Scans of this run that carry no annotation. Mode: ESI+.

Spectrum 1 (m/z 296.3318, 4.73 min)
121.028 36
149.023 1000
205.086 182
279.159 200
296.330 210

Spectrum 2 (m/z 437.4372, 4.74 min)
69.070 43
71.088 27
88.113 95
97.106 31
123.119 30
149.021 251
150.026 99
160.993 20
167.036 37
217.052 123
235.068 46
256.958 29
261.042 226
261.056 57
270.309 24
279.155 26
280.165 22
294.178 31
295.193 40
317.040 28
339.285 46
354.176 19
366.328 20
375.275 20
377.128 776
377.296 38
378.125 25
384.356 30
392.290 247
395.142 67
396.281 21
419.405 26
420.320 277
420.364 28
420.386 35
437.436 1000

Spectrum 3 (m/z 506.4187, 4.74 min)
88.112 567
265.064 67
321.127 174
377.189 458
433.254 410
471.240 30
489.315 976
489.361 22
506.423 1000

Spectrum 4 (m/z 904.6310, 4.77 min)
284.331 477
621.305 60
904.639 1000

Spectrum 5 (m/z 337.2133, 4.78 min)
57.072 49
59.063 1000
71.087 56
81.071 58
85.101 46
95.085 47
97.102 23
109.101 43
123.116 30
137.131 22
267.271 63
279.092 41
319.334 45
337.213 684

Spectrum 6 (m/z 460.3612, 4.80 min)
69.050 28
88.110 14
95.084 12
117.067 22
121.106 34
135.113 14
147.117 17
149.134 19
159.065 155
161.134 12
219.172 24
236.048 21
249.263 11
267.275 11
270.288 20
292.114 14
292.125 12
301.146 83
302.145 98
348.179 36
372.321 95
379.328 16
383.319 509
400.233 18
400.353 14
419.369 33
425.333 50
425.358 23
442.397 15
442.411 51
443.269 36
443.295 52
443.354 18
443.373 22
443.392 41
460.367 1000

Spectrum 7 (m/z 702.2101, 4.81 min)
73.047 10
147.063 23
184.072 20
207.033 17
221.083 10
223.063 120
265.256 18
266.995 91
281.053 83
284.331 133
295.109 11
297.073 67
297.087 17
312.336 22
341.017 162
341.042 12
355.068 349
371.099 373
374.112 12
377.298 17
391.290 40
419.259 9
429.062 12
429.088 273
445.085 14
445.111 153
445.131 99
463.130 14
519.136 15
581.833 21
639.975 22
651.144 10
667.166 79
667.189 21
685.201 11
702.212 1000

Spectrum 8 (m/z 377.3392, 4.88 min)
95.085 9
123.122 8
125.106 8
144.997 9
149.024 22
160.988 9
209.129 11
213.062 7
217.052 72
235.074 15
256.963 193
261.038 33
261.055 25
274.972 12
279.049 36
298.902 13
342.295 7
342.319 56
360.316 28
360.355 28
377.339 1000

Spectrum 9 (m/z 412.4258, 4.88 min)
59.064 140
59.078 23
88.113 13
112.109 12
115.070 18
116.109 9
185.150 7
264.265 13
268.308 9
282.310 18
284.293 135
296.318 14
298.316 7
301.155 19
324.319 54
338.382 10
346.310 8
353.143 15
353.214 15
354.377 270
371.227 16
377.397 21
394.357 5
394.374 16
394.409 58
395.356 92
395.399 124
412.424 1000

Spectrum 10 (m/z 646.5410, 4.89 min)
88.112 100
253.210 31
256.306 24
271.194 32
317.225 35
325.238 27
335.244 103
353.248 356
368.351 1000
368.422 245
371.262 388
389.261 373
611.430 36
629.484 56
629.520 160

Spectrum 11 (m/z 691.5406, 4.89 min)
184.072 49
301.143 286
413.265 1000
576.504 24
691.539 180

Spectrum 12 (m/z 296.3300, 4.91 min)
121.028 30
149.023 1000
205.086 164
279.160 189
296.332 166

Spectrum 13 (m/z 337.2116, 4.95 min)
57.073 22
59.063 1000
67.057 27
71.089 41
81.070 31
95.086 33
97.106 20
109.101 33
123.116 29
267.265 46
279.090 23
319.333 70
337.215 488

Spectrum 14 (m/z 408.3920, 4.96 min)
57.073 24
71.087 29
113.132 50
121.028 20
149.023 1000
167.034 183
261.145 27
261.156 23
279.157 140
298.299 31
390.051 25
391.286 774
391.348 23

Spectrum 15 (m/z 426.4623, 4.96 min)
55.055 12
59.062 18
83.086 23
88.116 47
283.324 8
284.175 8
288.934 16
296.322 28
325.178 13
326.376 17
338.351 17
353.366 13
354.341 13
368.382 61
368.399 20
408.380 14
408.414 29
408.458 397
409.338 57
409.409 135
426.467 1000

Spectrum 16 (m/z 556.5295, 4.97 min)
149.028 15
177.112 21
225.112 11
251.093 27
283.261 249
371.219 9
371.229 32
371.238 23
488.331 16
515.333 8
515.354 11
521.320 33
521.412 44
539.280 17
539.388 23
556.529 1000

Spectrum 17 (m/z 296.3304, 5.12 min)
121.028 31
149.023 1000
205.087 160
279.160 180
296.332 315

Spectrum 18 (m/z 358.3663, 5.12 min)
254.286 115
256.300 162
256.961 40
272.293 165
338.375 51
340.378 1000
341.096 209
341.362 100

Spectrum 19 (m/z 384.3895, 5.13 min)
59.063 19
72.085 7
82.073 6
88.114 5
137.133 5
157.102 5
212.242 20
282.313 53
295.306 6
296.295 103
296.334 11
302.141 76
302.182 9
310.313 12
324.347 10
326.346 25
349.304 8
366.372 27
367.366 132
384.387 1000

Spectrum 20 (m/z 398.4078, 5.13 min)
59.062 224
71.085 23
85.104 6
88.110 16
105.032 14
173.036 9
296.327 23
324.347 25
324.374 12
340.361 138
342.354 139
353.373 26
357.241 52
362.380 52
366.365 13
366.383 26
380.310 27
380.390 308
380.421 80
381.341 60
381.371 293
398.411 1000

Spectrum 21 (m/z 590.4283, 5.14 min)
88.113 45
247.214 38
291.228 87
312.311 78
312.362 125
352.266 55
447.252 36
453.368 42
573.396 241
573.424 98
573.478 35
590.422 1000

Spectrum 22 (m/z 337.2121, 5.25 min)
59.063 1000
236.138 37
279.095 48
337.214 475

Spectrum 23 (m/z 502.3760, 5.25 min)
71.084 6
88.114 96
111.091 24
165.088 38
247.207 70
291.224 57
359.210 113
363.335 43
375.978 43
384.375 29
384.391 29
444.400 63
485.345 172
485.388 49
502.380 1000

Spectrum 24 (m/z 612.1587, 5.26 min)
59.064 28
207.022 31
207.028 21
207.037 47
223.059 74
223.078 43
267.005 154
281.049 1000
297.083 743
299.061 100
355.070 639
371.114 84
373.079 77
373.102 42
487.074 72
595.139 328

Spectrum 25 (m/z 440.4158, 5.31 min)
55.058 114
59.059 118
88.113 601
89.112 54
180.976 258
180.988 232
198.986 1000
283.265 452
284.327 129
311.114 304
312.362 68
340.320 778
340.344 71
353.360 648
382.369 712
382.393 412
382.412 262
399.290 77
405.374 232
422.476 355
423.348 315
423.373 79
423.419 986

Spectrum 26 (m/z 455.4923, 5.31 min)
59.064 49
88.114 177
177.144 38
284.294 81
302.141 60
354.388 22
368.388 1000
374.374 30
413.259 153
413.275 58
414.270 884
455.489 407

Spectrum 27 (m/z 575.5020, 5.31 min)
59.062 6
95.089 10
149.023 134
150.025 47
205.085 90
206.086 41
239.235 24
279.161 181
280.165 108
296.183 11
296.334 35
297.317 7
297.334 38
419.227 13
475.281 13
475.304 9
540.465 19
575.504 1000

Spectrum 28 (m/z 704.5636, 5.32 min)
125.003 33
184.073 760
185.074 88
186.076 45
312.363 659
313.367 1000
314.368 479
686.551 23

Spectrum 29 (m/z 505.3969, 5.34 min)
57.073 11
59.064 111
116.061 5
149.024 6
207.122 7
301.150 16
312.374 112
487.432 62
505.401 1000

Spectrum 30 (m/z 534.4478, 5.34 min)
88.111 241
113.055 9
127.084 9
185.156 11
239.131 37
256.297 133
307.101 268
312.353 55
355.329 45
363.177 324
397.031 48
397.060 80
419.213 74
419.248 49
427.088 66
439.115 50
439.134 67
474.334 17
475.285 158
475.318 105
499.246 72
517.324 55
517.352 252
517.374 18
534.451 1000

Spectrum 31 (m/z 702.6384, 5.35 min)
184.073 149
185.076 25
312.363 1000
702.631 179

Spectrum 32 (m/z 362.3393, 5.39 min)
88.115 5
109.105 11
121.106 12
165.117 7
171.110 11
217.192 38
241.989 8
277.205 13
295.228 32
302.145 21
302.152 28
309.239 7
309.246 39
327.175 19
327.256 130
345.197 15
345.270 42
345.309 15
345.319 25
362.339 1000

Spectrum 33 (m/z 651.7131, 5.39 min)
312.362 1000

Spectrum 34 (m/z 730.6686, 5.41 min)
184.075 22
284.334 34
312.362 1000
339.287 70
340.395 488
391.274 62
392.297 27
589.560 23
654.538 42
730.663 37

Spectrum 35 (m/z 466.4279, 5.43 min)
59.061 24
59.070 16
74.102 36
166.098 14
182.145 14
185.157 57
210.150 199
264.276 51
302.122 55
312.364 309
425.340 43
429.379 175
431.376 131
431.412 66
449.265 22
449.339 89
449.425 112
449.453 67
466.424 1000

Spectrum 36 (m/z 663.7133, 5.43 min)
88.115 23
312.364 1000
313.369 68
314.376 36
352.361 106
383.149 22
439.193 24
439.210 112
495.266 151
551.321 124
551.355 36
607.385 105
607.411 75
663.713 306

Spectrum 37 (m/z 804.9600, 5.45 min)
184.075 341
312.361 1000
313.359 151
313.368 31
313.380 77
358.333 33
412.462 71
413.266 302
414.279 315
689.624 34
689.654 449

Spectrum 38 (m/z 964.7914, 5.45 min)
312.361 433
601.525 28
964.799 1000

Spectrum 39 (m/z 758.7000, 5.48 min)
184.074 50
282.316 130
308.326 26
312.362 958
326.338 89
368.351 1000
617.492 32
758.704 390

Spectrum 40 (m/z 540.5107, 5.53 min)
59.064 293
88.112 183
89.122 127
149.096 137
189.103 82
191.104 41
235.097 69
253.110 119
261.101 97
312.363 321
326.370 54
326.385 162
454.253 32
482.470 164
482.492 66
523.345 274
523.415 411
523.452 103
523.481 34
540.511 1000

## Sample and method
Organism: Mus musculus
Strain: C57BL/6
Treatment: control diet
Material: dorsal root ganglia
Time: 24 weeks of age
Dataset: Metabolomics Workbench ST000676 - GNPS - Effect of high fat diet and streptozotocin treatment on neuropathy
